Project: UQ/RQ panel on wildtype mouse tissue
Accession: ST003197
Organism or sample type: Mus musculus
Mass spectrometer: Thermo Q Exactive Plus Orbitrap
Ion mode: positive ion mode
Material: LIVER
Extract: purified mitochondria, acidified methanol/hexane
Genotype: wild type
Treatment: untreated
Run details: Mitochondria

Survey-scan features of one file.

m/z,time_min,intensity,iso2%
860.976,9.76,3.2e4,-
702.542,9.76,3.1e4,-
828.032,9.76,2.6e4,-
949.954,9.76,2.5e4,-
936.959,9.76,2.1e4,-
716.522,9.76,5.0e4,-
715.510,9.76,4.8e4,-
921.498,9.76,4.3e4,-
900.743,9.76,4.2e4,-
912.979,9.76,3.4e4,-
763.614,9.76,3.2e4,-
902.761,9.76,2.9e4,-
857.991,9.76,2.8e4,-
934.967,9.76,2.4e4,-
627.197,9.76,2.0e4,-
949.503,9.76,4.6e4,-
882.979,9.76,4.5e4,-
822.579,9.76,4.4e4,-
811.020,9.76,4.3e4,-
854.988,9.76,3.5e4,-
901.986,9.76,3.1e4,-
850.003,9.76,2.8e4,-
743.549,9.76,2.6e4,-
677.224,9.76,2.5e4,-
603.803,9.76,2.3e4,-
801.027,9.76,2.1e4,-
987.430,9.76,2.0e4,-
930.964,9.76,1.7e4,-
806.258,9.76,3.5e4,-
967.479,9.76,3.4e4,-
955.774,9.76,2.8e4,-
803.030,9.76,2.4e4,-
848.016,9.76,2.3e4,-
939.959,9.76,2.1e4,-
730.553,9.77,5.1e4,-
954.489,9.77,3.7e4,-
789.626,9.77,3.7e4,-
805.029,9.77,3.3e4,-
849.028,9.77,3.1e4,-
963.449,9.77,3.0e4,-
968.495,9.77,3.0e4,-
843.502,9.77,2.5e4,-
819.032,9.77,2.4e4,-
764.234,9.77,2.4e4,-
991.416,9.77,2.3e4,-
658.254,9.77,2.0e4,-
834.019,9.77,2.0e4,-
730.562,9.77,4.8e4,-
759.455,9.77,3.4e4,-
720.554,9.77,3.3e4,-
905.995,9.77,3.1e4,-
839.018,9.77,2.5e4,-
899.987,9.77,2.5e4,-
799.518,9.77,2.5e4,-
818.035,9.77,2.2e4,-
722.511,9.77,2.0e4,-
806.982,9.77,2.0e4,-
843.991,9.77,1.8e4,-
649.529,9.77,3.4e4,-
846.480,9.77,3.1e4,-
952.477,9.77,3.0e4,-
950.485,9.77,2.5e4,-
855.000,9.77,2.5e4,-
867.999,9.77,2.1e4,-
870.464,9.77,4.8e4,-
958.506,9.77,3.7e4,-
955.485,9.77,3.5e4,-
789.521,9.77,3.3e4,-
866.000,9.77,2.8e4,-
956.476,9.77,2.4e4,-
678.225,9.77,2.1e4,-
862.002,9.77,2.0e4,-
679.227,9.77,1.9e4,-
906.480,9.78,5.3e4,-
619.312,9.78,4.0e4,-
845.513,9.78,3.5e4,-
802.474,9.78,3.5e4,-
978.488,9.78,3.0e4,-
980.464,9.78,2.6e4,-
825.033,9.78,2.0e4,-
914.456,9.78,4.6e4,-
982.489,9.78,3.7e4,-
606.553,9.78,2.8e4,-
818.444,9.78,2.2e4,-
902.457,9.78,3.0e4,-
959.487,9.78,2.3e4,-
707.364,9.78,2.0e4,-
865.448,9.78,5.2e4,-
840.561,9.78,3.0e4,-
729.561,9.78,3.0e4,-
748.580,9.78,2.9e4,-
964.473,9.78,2.3e4,-
984.477,9.78,2.0e4,-
993.405,9.78,2.0e4,-
703.540,9.78,1.9e4,-
837.034,9.78,1.9e4,-
989.405,9.79,3.5e4,-
964.457,9.79,2.4e4,-
685.384,9.79,1.7e4,-
802.467,9.79,3.9e4,-
931.460,9.79,3.3e4,-
991.390,9.79,3.3e4,-
743.554,9.79,2.4e4,-
936.490,9.79,2.2e4,-
863.460,9.79,3.0e4,-
933.446,9.79,2.0e4,-
847.469,9.79,1.9e4,-
602.522,9.79,5.8e4,-
958.504,9.79,2.9e4,-
759.457,9.79,2.6e4,-
859.413,9.80,3.1e4,-
983.468,9.80,2.3e4,-
979.468,9.80,2.1e4,-
844.507,9.80,2.1e4,-
928.468,9.80,3.4e4,-
818.579,9.80,3.1e4,-
748.567,9.80,2.4e4,-
903.462,9.80,2.3e4,-
912.580,9.80,3.5e4,-
641.547,9.80,3.3e4,-
650.522,9.80,2.1e4,-
867.456,9.81,3.4e4,-
764.813,9.81,2.5e4,-
937.455,9.81,2.4e4,-
949.491,9.81,1.9e4,-
883.529,9.81,5.7e4,-
980.488,9.81,2.7e4,-
818.425,9.81,2.6e4,-
900.746,9.81,1.9e4,-
613.519,9.81,2.2e4,-
890.458,9.82,5.7e4,-
840.572,9.82,2.0e4,-
907.485,9.82,5.5e4,-
978.464,9.82,2.2e4,-
871.471,9.82,2.1e4,-
653.546,9.82,5.7e4,-
861.553,9.82,5.1e4,-
922.487,9.82,5.0e4,-
866.449,9.82,4.6e4,-
867.469,9.82,2.8e4,-
920.479,9.82,2.6e4,-
932.458,9.82,2.1e4,-
675.224,9.82,2.0e4,-
869.477,9.82,2.0e4,-
865.444,9.82,3.2e4,-
982.479,9.82,2.4e4,-
975.454,9.82,1.7e4,-
858.435,9.83,5.4e4,-
954.452,9.83,2.4e4,-
806.883,9.83,2.2e4,-
914.444,9.83,4.3e4,-
863.561,9.83,2.4e4,-
748.578,9.83,2.2e4,-
877.557,9.83,2.5e4,-
831.564,9.83,2.0e4,-
844.488,9.83,1.9e4,-
982.301,9.83,1.7e4,-
903.573,9.83,3.9e4,-
862.445,9.84,2.4e4,-
656.569,9.84,2.0e4,-
965.478,9.84,1.8e4,-
815.560,9.84,2.8e4,-
890.582,9.84,5.4e4,-
937.469,9.84,1.9e4,-
948.496,9.84,1.8e4,-
977.474,9.85,4.8e4,-
613.510,9.85,2.6e4,-
954.436,9.85,2.0e4,-
860.548,9.85,5.7e4,-
798.586,9.85,2.8e4,-
979.484,9.85,2.7e4,-
846.615,9.85,2.0e4,-
871.481,9.85,1.7e4,-
774.594,9.86,2.3e4,-
844.498,9.86,1.8e4,-
876.550,9.86,5.7e4,-
871.466,9.86,1.7e4,-
819.445,9.87,2.1e4,-
922.486,9.87,3.5e4,-
878.565,9.87,2.7e4,-
980.463,9.87,1.8e4,-
748.566,9.87,2.2e4,-
862.446,9.87,1.7e4,-
846.467,9.88,2.1e4,-
880.434,9.88,3.3e4,-
928.755,9.88,3.1e4,-
877.553,9.88,3.6e4,-
867.461,9.88,2.4e4,-
891.465,9.88,2.5e4,-
870.472,9.89,2.2e4,-
884.530,9.89,3.8e4,-
789.521,9.89,1.9e4,-
929.774,9.90,2.3e4,-
818.436,9.90,4.3e4,-
979.469,9.91,2.3e4,-
822.582,9.91,2.0e4,-
821.589,9.92,3.6e4,-
857.402,9.93,3.2e4,-
840.559,9.93,2.0e4,-
764.232,9.93,2.3e4,-
978.464,9.93,1.9e4,-
915.438,9.93,2.3e4,-
907.609,9.94,3.3e4,-
891.593,9.94,1.7e4,-
931.523,9.94,2.3e4,-
862.555,9.94,2.1e4,-
878.589,9.95,3.3e4,-
764.815,9.95,2.6e4,-
856.578,9.95,2.4e4,-
931.536,9.95,2.2e4,-
860.525,9.96,5.7e4,-
789.523,9.96,2.0e4,-
907.510,9.96,3.3e4,-
913.452,9.96,2.5e4,-
764.233,9.96,2.3e4,-
928.581,9.96,1.7e4,-
779.573,9.97,2.1e4,-
789.630,9.97,1.9e4,-
915.463,9.97,1.7e4,-
890.597,9.97,5.6e4,-
877.579,9.97,4.0e4,-
903.599,9.97,3.8e4,-
787.612,9.97,5.9e4,-
916.452,9.97,1.7e4,-
862.556,9.98,2.3e4,-
776.554,9.98,2.2e4,-
880.459,9.98,2.0e4,-
903.574,9.99,3.1e4,-
839.556,9.99,2.8e4,-
763.496,9.99,2.1e4,-
864.453,10.00,2.2e4,-
891.576,10.00,1.9e4,-
798.587,10.00,2.2e4,-
753.553,10.00,2.0e4,-
918.549,10.00,1.9e4,-
940.521,10.01,4.4e4,-
916.531,10.01,3.3e4,-
913.567,10.01,3.1e4,-
840.556,10.01,2.3e4,-
990.520,10.01,1.7e4,-
755.567,10.01,1.7e4,-
802.550,10.01,2.4e4,-
954.431,10.01,1.7e4,-
818.577,10.02,3.7e4,-
816.551,10.02,2.5e4,-
779.553,10.02,2.3e4,-
990.508,10.02,1.9e4,-
754.551,10.02,3.6e4,-
930.497,10.02,2.8e4,-
945.471,10.02,2.7e4,-
999.515,10.02,2.1e4,-
831.575,10.02,5.5e4,-
876.466,10.02,3.8e4,-
913.585,10.02,3.6e4,-
815.549,10.02,2.8e4,-
898.560,10.02,2.6e4,-
989.485,10.02,2.2e4,-
880.493,10.02,5.1e4,-
903.506,10.02,4.3e4,-
789.502,10.02,2.9e4,-
850.558,10.02,2.6e4,-
944.470,10.03,4.7e4,-
840.547,10.03,2.4e4,-
863.550,10.03,1.9e4,-
848.542,10.03,4.2e4,-
866.433,10.03,3.2e4,-
877.562,10.03,3.2e4,-
763.494,10.03,3.1e4,-
762.501,10.03,5.8e4,-
929.507,10.03,3.7e4,-
862.530,10.03,2.8e4,-
935.568,10.03,2.5e4,-
842.559,10.03,1.9e4,-
900.552,10.03,2.0e4,-
857.573,10.04,4.6e4,-
849.538,10.04,1.8e4,-
852.556,10.04,1.7e4,-
619.308,10.04,1.8e4,-
789.520,10.04,1.7e4,-
928.579,10.05,2.1e4,-
852.576,10.05,2.0e4,-
980.490,10.05,1.8e4,64
822.539,10.06,4.7e4,-
947.503,10.06,3.8e4,51
798.533,10.06,3.5e4,-
821.548,10.06,3.8e4,-
870.553,10.06,2.8e4,-
824.465,10.06,2.4e4,-
799.543,10.06,1.7e4,-
923.502,10.07,2.4e4,-
897.480,10.07,3.1e4,-
850.493,10.07,2.1e4,-
722.500,10.07,2.0e4,-
907.526,10.07,3.9e4,-
928.576,10.07,2.4e4,-
874.487,10.08,3.2e4,-
929.759,10.08,2.5e4,-
848.479,10.08,1.7e4,-
932.514,10.08,2.3e4,-
944.487,10.08,3.2e4,-
886.543,10.09,4.2e4,-
764.233,10.09,2.3e4,-
854.420,10.09,2.0e4,-
818.432,10.09,2.4e4,-
929.780,10.09,1.9e4,-
864.430,10.09,2.3e4,-
875.504,10.09,2.1e4,-
650.517,10.09,2.2e4,-
753.555,10.09,2.2e4,-
924.509,10.09,2.0e4,-
866.485,10.10,1.7e4,-
861.540,10.11,3.9e4,-
891.586,10.11,1.7e4,-
864.452,10.11,2.1e4,-
896.477,10.12,1.9e4,-
929.778,10.12,1.8e4,-
730.563,10.13,2.6e4,-
848.456,10.13,2.6e4,-
864.429,10.14,2.4e4,-
818.440,10.14,1.9e4,-
789.625,10.14,1.7e4,-
896.461,10.14,2.4e4,-
779.571,10.14,2.2e4,-
803.481,10.14,1.7e4,-
898.474,10.14,2.1e4,-
789.641,10.15,2.2e4,-
924.500,10.15,2.0e4,-
875.496,10.15,1.8e4,-
908.507,10.15,2.7e4,-
913.574,10.15,1.7e4,-
778.579,10.15,3.4e4,-
886.561,10.16,5.2e4,-
758.219,10.16,2.2e4,-
929.761,10.16,2.6e4,-
832.265,10.16,2.0e4,-
891.575,10.17,1.7e4,-
854.575,10.17,3.5e4,-
908.489,10.17,2.4e4,-
650.521,10.19,2.6e4,-
862.556,10.19,2.2e4,-
803.480,10.19,1.7e4,-
852.567,10.19,1.9e4,-
844.517,10.21,1.9e4,-
886.545,10.22,4.4e4,-
844.530,10.22,2.0e4,-
923.499,10.22,2.2e4,-
945.489,10.22,2.1e4,-
929.777,10.22,2.1e4,-
753.554,10.23,2.3e4,-
864.451,10.24,1.9e4,-
908.491,10.24,2.4e4,-
789.620,10.24,1.9e4,-
883.520,10.24,3.0e4,-
855.569,10.25,2.0e4,-
886.548,10.25,5.1e4,-
881.501,10.25,3.1e4,-
863.562,10.25,2.0e4,-
864.431,10.26,1.7e4,-
788.638,10.26,6.0e4,-
649.518,10.26,5.2e4,-
897.487,10.27,2.0e4,-
928.773,10.27,4.1e4,-
855.581,10.27,2.1e4,-
874.483,10.28,2.3e4,-
891.596,10.28,1.7e4,-
758.231,10.28,2.4e4,-
880.592,10.28,1.7e4,-
832.264,10.28,2.2e4,-
881.502,10.28,4.2e4,-
748.576,10.28,2.7e4,-
929.768,10.29,2.3e4,-
789.644,10.29,2.2e4,-
908.493,10.30,2.0e4,-
855.569,10.30,2.4e4,-
852.553,10.31,2.1e4,-
788.619,10.32,4.5e4,-
912.572,10.32,3.0e4,-
832.264,10.33,2.4e4,-
789.629,10.33,1.9e4,-
758.218,10.33,1.9e4,-
802.479,10.34,1.9e4,-
928.763,10.34,3.7e4,-
908.493,10.34,2.3e4,-
929.765,10.36,2.3e4,-
748.564,10.36,2.8e4,-
874.490,10.36,2.3e4,-
848.478,10.36,1.7e4,-
886.558,10.37,4.0e4,-
754.568,10.37,3.6e4,-
774.597,10.37,2.5e4,-
852.560,10.37,2.2e4,-
862.557,10.37,2.1e4,-
763.491,10.38,3.7e4,-
879.575,10.38,1.9e4,-
788.640,10.38,5.1e4,-
874.480,10.38,2.2e4,-
856.596,10.39,3.2e4,-
776.559,10.39,1.8e4,-
886.548,10.39,4.6e4,-
862.547,10.40,2.3e4,-
